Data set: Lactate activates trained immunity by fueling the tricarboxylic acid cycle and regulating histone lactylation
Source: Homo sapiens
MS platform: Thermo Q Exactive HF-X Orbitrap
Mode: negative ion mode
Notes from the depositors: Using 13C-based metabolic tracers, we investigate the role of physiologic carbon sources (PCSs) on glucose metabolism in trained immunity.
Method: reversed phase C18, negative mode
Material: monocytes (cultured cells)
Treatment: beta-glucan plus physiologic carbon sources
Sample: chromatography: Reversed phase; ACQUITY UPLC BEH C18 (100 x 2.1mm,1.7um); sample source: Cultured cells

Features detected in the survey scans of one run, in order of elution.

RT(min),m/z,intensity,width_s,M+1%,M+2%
10.48,508.340,3.7e4,4,-,-
10.48,704.339,3.2e4,5,26,-
10.48,142.093,3.0e4,4,-,-
10.48,407.283,1.9e4,11,-,-
10.48,494.325,1.8e4,4,-,-
10.48,558.334,1.8e4,5,43,-
10.48,142.094,1.0e4,3,-,-
10.49,405.268,2.3e5,43,-,-
10.49,377.261,1.0e5,6,-,-
10.49,421.299,5.7e4,19,-,-
10.49,319.264,4.2e4,4,19,-
10.49,435.288,4.0e4,4,27,-
10.49,295.182,1.2e4,8,-,-
10.49,646.535,1.2e4,5,-,-
10.49,84.725,9.9e3,7,-,-
10.51,506.324,5.9e4,4,28,-
10.52,830.498,2.5e4,14,-,-
10.53,378.261,1.8e4,4,-,-
10.53,953.807,1.3e4,4,62,-
10.54,379.278,2.0e5,13,-,-
10.54,639.540,1.8e5,4,40,9
10.54,269.248,1.7e5,4,16,-
10.54,76.817,2.0e4,3,-,-
10.54,391.273,1.5e4,3,-,-
10.54,353.270,1.3e4,3,-,-
10.54,375.252,9.1e4,4,24,-
10.54,594.378,2.8e4,4,34,-
10.54,303.798,2.3e4,4,-,-
10.54,601.523,2.2e4,3,40,-
10.54,337.236,2.2e4,3,-,-
10.54,653.555,2.1e4,4,40,-
10.54,168.989,2.0e4,164,-,-
10.54,151.061,1.2e4,18,-,-
10.54,133.051,1.1e4,12,-,-
10.54,418.299,1.1e4,2,-,-
10.56,508.281,1.3e4,3,-,-
10.58,378.261,1.8e4,6,-,-
10.58,295.183,1.1e4,7,-,-
10.58,689.557,1.7e4,5,-,-
10.58,377.230,1.7e4,4,-,-
10.61,425.267,1.6e4,5,28,-
10.62,135.031,1.5e4,5,-,-
10.62,920.556,1.3e4,15,-,-
10.62,372.312,4.2e4,3,29,-
10.62,692.622,2.1e4,30,-,-
10.62,165.041,1.9e4,4,-,-
10.62,94.509,1.8e4,12,-,-
10.62,422.302,1.3e4,19,-,-
10.62,239.060,9.9e3,5,-,-
10.65,295.264,2.2e5,4,19,-
10.65,627.540,3.1e4,4,46,-
10.65,363.251,2.5e4,4,-,-
10.66,532.301,1.3e4,4,-,-
10.66,835.535,1.3e4,13,-,-
10.67,145.051,2.0e4,3,-,-
10.68,918.550,7.4e4,16,50,-
10.68,693.545,3.4e4,32,-,-
10.68,332.271,1.5e4,12,-,-
10.68,378.291,1.2e4,5,-,-
10.69,377.260,7.9e4,10,20,-
10.69,391.304,1.8e4,8,-,-
10.70,110.976,7.3e4,8,-,-
10.70,377.261,6.6e4,5,-,-
10.70,345.283,3.4e4,15,-,-
10.70,645.533,2.6e4,17,-,-
10.70,834.531,2.4e4,14,-,-
10.70,494.325,2.1e4,3,-,-
10.70,986.538,1.7e4,18,64,-
10.70,370.245,1.2e4,5,-,-
10.71,331.268,8.3e4,12,-,-
10.71,377.287,6.1e4,6,-,-
10.71,443.247,5.1e4,4,17,-
10.71,175.098,1.1e4,32,-,-
10.72,403.306,1.2e5,4,24,-
10.72,377.317,1.5e4,5,-,-
10.72,295.183,1.4e4,6,-,-
10.72,377.232,1.2e4,3,-,-
10.72,840.536,1.0e4,16,-,-
10.72,377.298,9.9e3,17,-,-
10.73,94.321,2.5e4,3,-,-
10.73,393.277,1.0e4,4,-,-
10.74,490.330,2.4e4,4,30,-
10.75,391.274,2.0e4,16,-,-
10.75,407.295,4.6e4,3,34,-
10.75,135.031,1.5e4,11,-,-
10.77,582.378,2.2e4,4,31,-
10.77,391.276,2.1e4,4,-,-
10.77,435.314,1.1e4,9,-,-
10.78,145.051,2.2e4,3,-,-
10.79,393.294,5.6e4,5,-,-
10.79,769.505,4.3e4,8,48,-
10.79,953.542,1.9e4,9,58,-
10.79,401.267,1.3e4,4,-,-
10.79,173.926,1.2e4,8,-,-
10.80,383.296,3.4e4,4,34,-
10.80,391.304,2.1e4,19,-,-
10.81,129.976,1.1e4,13,-,-
10.81,369.301,1.0e4,3,-,-
10.82,180.973,2.6e4,16,-,-
10.82,151.061,1.4e4,41,-,-
